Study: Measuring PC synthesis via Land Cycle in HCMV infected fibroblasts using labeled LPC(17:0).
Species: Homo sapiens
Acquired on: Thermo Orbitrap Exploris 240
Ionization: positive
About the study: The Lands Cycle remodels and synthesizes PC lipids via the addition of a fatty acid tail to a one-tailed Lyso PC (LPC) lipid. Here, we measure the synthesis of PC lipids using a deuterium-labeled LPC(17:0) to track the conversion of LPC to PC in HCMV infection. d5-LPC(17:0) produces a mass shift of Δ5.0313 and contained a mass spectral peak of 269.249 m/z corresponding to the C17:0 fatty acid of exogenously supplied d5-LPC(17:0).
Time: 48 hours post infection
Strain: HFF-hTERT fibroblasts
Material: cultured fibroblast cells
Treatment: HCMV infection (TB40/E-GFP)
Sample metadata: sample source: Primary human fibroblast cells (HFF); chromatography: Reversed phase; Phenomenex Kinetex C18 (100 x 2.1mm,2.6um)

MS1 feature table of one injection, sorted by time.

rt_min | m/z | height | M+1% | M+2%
8.51 | 889.6483 | 8.3e4 | - | -
8.53 | 577.5189 | 7.3e5 | 34 | 10
8.53 | 890.6022 | 2.4e5 | 64 | -
8.53 | 882.6338 | 2.1e5 | 40 | -
8.53 | 1186.8152 | 2.0e5 | - | -
8.53 | 1369.3831 | 1.8e5 | 112 | 85
8.53 | 469.4251 | 1.3e5 | - | -
8.53 | 633.4853 | 1.3e5 | - | -
8.53 | 1161.3419 | 1.1e5 | - | -
8.54 | 867.6655 | 7.7e5 | 33 | -
8.54 | 773.7290 | 5.2e5 | 60 | -
8.54 | 684.5685 | 1.9e5 | - | -
8.54 | 610.5920 | 1.4e5 | - | -
8.54 | 772.7329 | 1.4e5 | - | -
8.54 | 928.6389 | 1.4e5 | 61 | -
8.54 | 521.3667 | 7.2e4 | - | -
8.54 | 441.2977 | 6.4e4 | - | -
8.56 | 672.6090 | 3.4e5 | 46 | -
8.56 | 748.5270 | 2.9e5 | 47 | -
8.56 | 733.7177 | 2.5e5 | 64 | -
8.56 | 694.5904 | 2.4e5 | - | -
8.56 | 808.6207 | 1.7e5 | 51 | -
8.56 | 850.6305 | 1.7e5 | - | -
8.56 | 258.2701 | 7.4e4 | - | -
8.57 | 823.6654 | 4.7e5 | 46 | 12
8.57 | 652.6238 | 9.5e4 | - | -
8.57 | 849.6548 | 9.0e4 | - | -
8.57 | 785.6244 | 6.9e4 | - | -
8.58 | 775.6400 | 4.3e5 | - | -
8.58 | 622.6130 | 2.7e5 | 45 | -
8.58 | 764.6392 | 2.1e5 | 60 | -
8.58 | 855.6655 | 1.4e5 | - | -
8.58 | 732.5900 | 1.0e5 | - | -
8.58 | 640.5513 | 7.1e4 | - | -
8.60 | 904.6386 | 3.2e5 | 47 | -
8.60 | 666.6393 | 2.8e5 | 45 | -
8.60 | 590.5870 | 2.5e5 | 46 | -
8.60 | 773.6521 | 1.8e5 | - | -
8.60 | 608.5976 | 1.3e5 | - | -
8.60 | 630.5793 | 1.1e5 | - | -
8.60 | 866.7430 | 1.0e5 | - | -
8.60 | 926.6205 | 9.8e4 | - | -
8.60 | 682.5960 | 9.0e4 | - | -
8.60 | 688.6213 | 8.4e4 | - | -
8.61 | 632.6336 | 3.3e5 | 50 | -
8.61 | 782.6500 | 1.7e5 | - | -
8.61 | 856.7028 | 1.4e5 | - | -
8.61 | 848.6128 | 1.0e5 | - | -
8.61 | 361.2736 | 7.7e4 | - | -
8.62 | 913.8163 | 7.0e5 | 61 | 16
8.62 | 758.6051 | 5.4e5 | 47 | -
8.62 | 643.5269 | 4.4e5 | 46 | -
8.62 | 878.6848 | 3.5e5 | 54 | -
8.62 | 850.6519 | 3.4e5 | 54 | -
8.62 | 552.5350 | 2.7e5 | 51 | -
8.62 | 854.6620 | 2.6e5 | - | -
8.62 | 780.5873 | 2.4e5 | 38 | -
8.62 | 902.6655 | 2.3e5 | 44 | -
8.62 | 849.6805 | 1.9e5 | 56 | -
8.62 | 686.5713 | 1.5e5 | - | -
8.62 | 860.6742 | 1.5e5 | - | -
8.62 | 801.6564 | 1.4e5 | - | -
8.62 | 296.2946 | 1.4e5 | - | -
8.62 | 899.8012 | 1.2e5 | - | -
8.62 | 668.5823 | 1.1e5 | - | -
8.62 | 877.6886 | 9.9e4 | - | -
8.62 | 650.6445 | 9.3e4 | - | -
8.62 | 922.6899 | 9.0e4 | - | -
8.62 | 848.7322 | 7.8e4 | - | -
8.62 | 691.5267 | 7.7e4 | - | -
8.62 | 716.5586 | 7.1e4 | - | -
8.62 | 879.5879 | 6.2e4 | - | -
8.64 | 722.6653 | 2.9e5 | 55 | -
8.64 | 653.6553 | 1.9e5 | 45 | -
8.64 | 774.5423 | 1.5e5 | 55 | -
8.64 | 742.6918 | 1.1e5 | - | -
8.64 | 802.5691 | 1.0e5 | - | -
8.64 | 574.5167 | 6.7e4 | - | -
8.64 | 921.6734 | 6.1e4 | - | -
8.65 | 520.5088 | 7.7e5 | 31 | -
8.65 | 603.5345 | 3.8e5 | 41 | -
8.65 | 735.7334 | 3.7e5 | 47 | -
8.65 | 310.3103 | 1.8e5 | - | -
8.65 | 898.6884 | 1.4e5 | - | -
8.65 | 761.7291 | 1.3e5 | - | -
8.65 | 663.5533 | 1.0e5 | - | -
8.65 | 908.6725 | 7.4e4 | - | -
8.66 | 730.6127 | 7.7e5 | 55 | 16
8.66 | 750.5426 | 4.9e5 | 47 | -
8.66 | 860.6936 | 4.1e5 | 56 | -
8.66 | 838.7115 | 4.0e5 | 47 | -
8.66 | 615.5796 | 3.9e5 | 37 | -
8.66 | 930.6541 | 2.1e5 | 55 | -
8.66 | 652.6712 | 2.0e5 | - | -
8.66 | 848.6515 | 1.8e5 | - | -
8.66 | 277.1798 | 7.2e4 | - | -
8.66 | 818.5897 | 6.1e4 | - | -
8.68 | 662.5716 | 7.5e5 | 41 | 11
8.68 | 824.6520 | 5.7e5 | 55 | -
8.68 | 667.5268 | 4.6e5 | 49 | -
